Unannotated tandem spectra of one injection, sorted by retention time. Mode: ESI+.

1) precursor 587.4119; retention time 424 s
Major, over 25% | 124.081 / 133.085 / 177.108 / 221.138 / 311.295 / 312.293 / 377.208 / 395.368 / 578.911 / 579.409

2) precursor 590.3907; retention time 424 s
Major, over 25% | 133.086 / 212.133 / 311.292 / 312.298 / 587.423 / 587.923 / 588.425
Moderate, 5 to 25% | 337.101 / 578.917 / 581.383

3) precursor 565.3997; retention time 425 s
Major, over 25% | 133.085 / 556.897 / 557.400 / 557.900 / 559.876
Moderate, 5 to 25% | 102.065 / 131.069 / 155.096 / 325.203 / 559.376

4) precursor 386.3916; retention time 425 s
Major, over 25% | 368.389 / 369.390
Moderate, 5 to 25% | 140.112 / 308.669 / 322.307 / 338.381 / 350.378 / 364.209 / 366.729 / 384.337

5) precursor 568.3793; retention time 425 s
Major, over 25% | 556.899 / 557.400 / 565.408 / 565.909 / 566.413 / 568.387
Moderate, 5 to 25% | 133.083 / 243.152 / 559.376 / 559.876

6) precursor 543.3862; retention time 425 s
Major, over 25% | 133.084 / 534.881 / 535.385 / 536.385 / 537.357
Moderate, 5 to 25% | 273.181 / 526.349 / 535.889 / 537.858 / 538.361

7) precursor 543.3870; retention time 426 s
Major, over 25% | 534.883 / 535.384 / 535.878 / 537.363 / 537.864
Moderate, 5 to 25% | 124.079 / 133.084 / 177.114 / 467.346 / 541.326

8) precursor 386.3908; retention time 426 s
Major, over 25% | 368.390 / 369.392
Moderate, 5 to 25% | 123.116 / 139.044 / 168.181 / 252.125 / 268.206 / 279.171 / 333.354 / 338.375

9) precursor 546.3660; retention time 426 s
Major, over 25% | 534.883 / 535.384 / 537.364 / 543.396 / 543.899 / 544.400
Moderate, 5 to 25% | 102.066 / 133.087 / 221.140 / 245.138

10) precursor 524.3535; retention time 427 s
Major, over 25% | 512.870 / 513.369 / 515.346 / 521.383 / 521.883 / 522.383
Moderate, 5 to 25% | 133.085 / 177.111 / 513.874 / 515.850

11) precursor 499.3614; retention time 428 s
Major, over 25% | 490.858 / 491.359 / 493.334
Moderate, 5 to 25% | 133.085 / 177.112 / 392.748 / 395.231 / 491.862 / 493.836 / 494.342

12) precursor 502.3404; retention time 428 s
Major, over 25% | 133.085 / 490.858 / 491.362 / 491.863 / 492.362 / 493.337 / 493.838 / 499.370 / 499.873 / 500.374

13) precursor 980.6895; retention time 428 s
Major, over 25% | 133.084 / 179.100 / 203.086 / 252.138 / 311.297 / 342.057 / 386.393 / 563.364 / 802.868 / 977.580

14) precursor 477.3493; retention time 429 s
Major, over 25% | 468.846 / 469.347 / 471.320 / 471.824
Moderate, 5 to 25% | 102.066 / 177.110 / 306.246 / 373.216 / 460.334 / 469.851

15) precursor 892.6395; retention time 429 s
Major, over 25% | 133.087 / 177.112 / 219.119 / 221.143 / 283.275 / 329.296 / 609.316 / 875.628 / 876.635 / 877.637

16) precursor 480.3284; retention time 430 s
Major, over 25% | 468.845 / 469.347 / 469.846 / 471.321 / 471.821 / 477.361 / 477.858
Moderate, 5 to 25% | 141.110 / 371.236 / 373.212

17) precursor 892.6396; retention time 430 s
Major, over 25% | 117.090 / 133.084 / 221.141 / 265.163 / 293.205 / 311.291 / 875.629 / 876.634 / 877.634 / 889.539

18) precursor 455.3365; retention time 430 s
Major, over 25% | 133.085 / 446.834 / 447.335 / 449.308
Moderate, 5 to 25% | 243.149 / 340.209 / 351.202 / 438.308 / 447.832 / 449.811

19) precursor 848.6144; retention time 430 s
Major, over 25% | 133.083 / 831.605 / 832.600
Moderate, 5 to 25% | 117.092 / 285.209 / 353.215 / 365.130 / 460.290 / 583.281 / 846.552

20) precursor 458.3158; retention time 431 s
Major, over 25% | 446.829 / 447.333 / 447.833 / 449.308 / 449.811
Moderate, 5 to 25% | 285.276 / 326.281 / 340.714 / 348.730 / 351.199

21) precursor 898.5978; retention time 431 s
Major, over 25% | 177.112 / 265.170 / 311.296 / 312.297 / 528.057 / 895.668 / 896.009
Moderate, 5 to 25% | 600.778 / 878.062 / 895.545

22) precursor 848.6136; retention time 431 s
Major, over 25% | 133.085 / 177.111 / 831.603
Moderate, 5 to 25% | 285.277 / 329.299 / 397.248 / 590.482 / 832.605 / 833.615 / 846.526

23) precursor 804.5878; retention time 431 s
Major, over 25% | 133.085 / 283.262 / 787.575 / 788.580
Moderate, 5 to 25% | 177.115 / 221.138 / 284.268 / 291.200 / 329.306 / 591.353

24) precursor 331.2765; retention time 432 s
Major, over 25% | 149.059 / 239.235 / 313.272 / 314.275
Moderate, 5 to 25% | 95.085 / 105.033 / 109.100 / 123.115 / 240.241 / 257.248

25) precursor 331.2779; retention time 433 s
Major, over 25% | 149.059 / 239.236 / 313.272
Moderate, 5 to 25% | 105.034 / 109.101 / 123.114 / 221.226 / 240.240 / 257.246 / 314.276

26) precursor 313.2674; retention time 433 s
Major, over 25% | 149.059 / 311.162 / 313.271
Moderate, 5 to 25% | 105.033 / 135.044 / 161.095 / 165.027 / 239.234 / 257.254 / 290.708

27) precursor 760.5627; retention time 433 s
Major, over 25% | 133.085 / 283.260 / 743.553 / 744.550
Moderate, 5 to 25% | 177.110 / 265.164 / 309.186 / 329.299 / 745.560 / 754.011

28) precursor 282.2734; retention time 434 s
Major, over 25% | 114.091 / 135.116 / 142.122 / 247.242 / 265.252
Moderate, 5 to 25% | 97.099 / 121.100 / 128.106 / 149.132 / 248.245

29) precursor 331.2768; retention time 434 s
Major, over 25% | 149.060 / 239.237 / 313.274
Moderate, 5 to 25% | 105.033 / 106.036 / 109.102 / 150.061 / 188.173 / 257.240 / 291.186

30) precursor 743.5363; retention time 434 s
Major, over 25% | 177.111 / 283.261 / 284.263 / 740.506 / 741.005 / 741.509 / 743.538
Moderate, 5 to 25% | 133.085 / 221.140 / 329.307

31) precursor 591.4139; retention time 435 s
Major, over 25% | 411.361
Moderate, 5 to 25% | 412.364 / 413.366 / 429.371 / 591.421
Minor, up to 5% | 95.084 / 107.049 / 109.099 / 157.100 / 430.375

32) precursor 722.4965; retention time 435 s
Major, over 25% | 283.261 / 284.266 / 718.556 / 719.497 / 720.971
Moderate, 5 to 25% | 709.989 / 712.462 / 712.959 / 718.497 / 719.558

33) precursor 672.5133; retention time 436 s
Major, over 25% | 655.498 / 656.501
Moderate, 5 to 25% | 133.085 / 177.111 / 221.138 / 283.263 / 285.278 / 329.302 / 459.278 / 657.503

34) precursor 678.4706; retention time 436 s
Major, over 25% | 283.262 / 284.265 / 337.102 / 365.135 / 676.949
Moderate, 5 to 25% | 338.106 / 366.138 / 674.518 / 675.466 / 675.525

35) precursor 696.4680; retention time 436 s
Major, over 25% | 283.263 / 284.266 / 693.458 / 694.458
Moderate, 5 to 25% | 117.087 / 133.085 / 177.109 / 307.265 / 377.207 / 521.344

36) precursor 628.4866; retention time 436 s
Major, over 25% | 611.473 / 612.477
Moderate, 5 to 25% | 133.084 / 177.112 / 221.137 / 265.161 / 285.276 / 311.291 / 329.305 / 613.484

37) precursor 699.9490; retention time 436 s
Major, over 25% | 283.262 / 696.479 / 696.985 / 697.484
Moderate, 5 to 25% | 163.076 / 284.264 / 343.154 / 687.971 / 697.978 / 698.421

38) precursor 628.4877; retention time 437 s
Major, over 25% | 611.473 / 612.474
Moderate, 5 to 25% | 133.086 / 177.111 / 221.137 / 265.163 / 285.278 / 329.306 / 415.253 / 613.481

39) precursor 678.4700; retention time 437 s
Major, over 25% | 283.262 / 337.104 / 365.135 / 366.138 / 676.942
Moderate, 5 to 25% | 284.267 / 338.108 / 668.926 / 674.966 / 675.470

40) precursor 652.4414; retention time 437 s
Major, over 25% | 283.263 / 337.103
Moderate, 5 to 25% | 133.088 / 177.107 / 284.266 / 338.106 / 643.939 / 644.438 / 649.432 / 650.436

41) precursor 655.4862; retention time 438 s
Major, over 25% | 283.262 / 284.266
Moderate, 5 to 25% | 337.103 / 643.938 / 644.447 / 644.939 / 646.921 / 652.454 / 652.955 / 653.460

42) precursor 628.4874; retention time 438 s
Major, over 25% | 177.112 / 283.262 / 611.471 / 612.474
Moderate, 5 to 25% | 133.085 / 284.264 / 285.273 / 329.304 / 415.250 / 621.930

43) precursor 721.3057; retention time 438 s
Major, over 25% | 105.033 / 123.042 / 177.091 / 178.094
Moderate, 5 to 25% | 365.136 / 377.194 / 378.198 / 578.303 / 579.310 / 718.364

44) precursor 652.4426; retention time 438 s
Major, over 25% | 283.262 / 337.104
Moderate, 5 to 25% | 133.083 / 134.088 / 284.263 / 338.106 / 605.393 / 643.938 / 649.426 / 650.434

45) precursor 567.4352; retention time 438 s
Major, over 25% | 133.084 / 177.111 / 221.137 / 265.166 / 285.277 / 371.226
Moderate, 5 to 25% | 117.090 / 175.096 / 309.190 / 330.303

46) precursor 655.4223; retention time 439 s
Major, over 25% | 283.261 / 284.264 / 652.453 / 652.956 / 653.456 / 655.432
Moderate, 5 to 25% | 133.084 / 337.105 / 338.105 / 643.938

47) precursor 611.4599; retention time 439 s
Major, over 25% | 283.262
Moderate, 5 to 25% | 133.087 / 177.109 / 221.144 / 284.266 / 329.300 / 431.390 / 608.437 / 608.929 / 611.457

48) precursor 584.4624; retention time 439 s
Major, over 25% | 567.444 / 568.448
Moderate, 5 to 25% | 133.085 / 177.112 / 178.114 / 221.139 / 285.275 / 329.303 / 371.227 / 569.450

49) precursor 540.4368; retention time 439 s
Major, over 25% | 523.420 / 524.423
Moderate, 5 to 25% | 133.085 / 177.111 / 221.136 / 285.278 / 327.202 / 329.302 / 525.423
Minor, up to 5% | 265.163

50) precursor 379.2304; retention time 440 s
Major, over 25% | 232.075 / 250.086
Moderate, 5 to 25% | 177.068 / 203.072 / 204.080 / 233.078 / 251.089
Minor, up to 5% | 105.033 / 176.061 / 178.076

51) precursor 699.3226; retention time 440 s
Major, over 25% | 177.090 / 337.104
Moderate, 5 to 25% | 105.034 / 111.042 / 337.166 / 338.108 / 339.111 / 377.196 / 378.197
Minor, up to 5% | 665.460

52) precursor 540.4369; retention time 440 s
Major, over 25% | 523.420 / 524.423
Moderate, 5 to 25% | 133.085 / 177.112 / 221.137 / 285.278 / 327.201 / 329.305 / 525.425
Minor, up to 5% | 241.251

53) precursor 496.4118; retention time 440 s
Major, over 25% | 479.393 / 480.397
Moderate, 5 to 25% | 133.086 / 177.110 / 283.174 / 284.181 / 285.280
Minor, up to 5% | 221.136 / 241.253 / 481.399

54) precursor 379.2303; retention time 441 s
Major, over 25% | 232.076 / 250.085
Moderate, 5 to 25% | 105.031 / 119.085 / 203.073 / 204.081 / 205.082 / 251.092 / 252.087 / 337.163

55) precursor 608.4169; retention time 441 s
Major, over 25% | 283.262 / 413.376
Moderate, 5 to 25% | 213.163 / 284.266 / 395.368 / 414.378 / 430.390 / 589.419 / 599.917 / 606.436

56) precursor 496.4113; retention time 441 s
Major, over 25% | 283.175 / 479.393 / 480.396
Moderate, 5 to 25% | 133.085 / 177.112 / 285.278 / 481.398
Minor, up to 5% | 221.137 / 265.163 / 329.303

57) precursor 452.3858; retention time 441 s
Major, over 25% | 239.148 / 435.368
Moderate, 5 to 25% | 133.085 / 177.111 / 285.278 / 413.375 / 436.370 / 437.373
Minor, up to 5% | 197.226 / 241.250

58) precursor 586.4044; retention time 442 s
Major, over 25% | 283.261 / 284.266 / 577.903
Moderate, 5 to 25% | 218.110 / 578.403 / 578.906 / 580.379 / 583.387 / 584.473 / 584.889

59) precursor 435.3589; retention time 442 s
Major, over 25% | 133.086 / 177.111 / 239.148
Moderate, 5 to 25% | 187.145 / 195.120 / 240.154 / 241.158 / 247.168 / 285.278 / 329.312

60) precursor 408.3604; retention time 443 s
Major, over 25% | 195.122 / 391.342 / 392.343
Moderate, 5 to 25% | 133.085 / 177.113 / 285.277 / 393.347
Minor, up to 5% | 196.127 / 197.224 / 241.253

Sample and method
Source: Homo sapiens
Mass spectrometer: maXis
This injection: material: skin swab
Title: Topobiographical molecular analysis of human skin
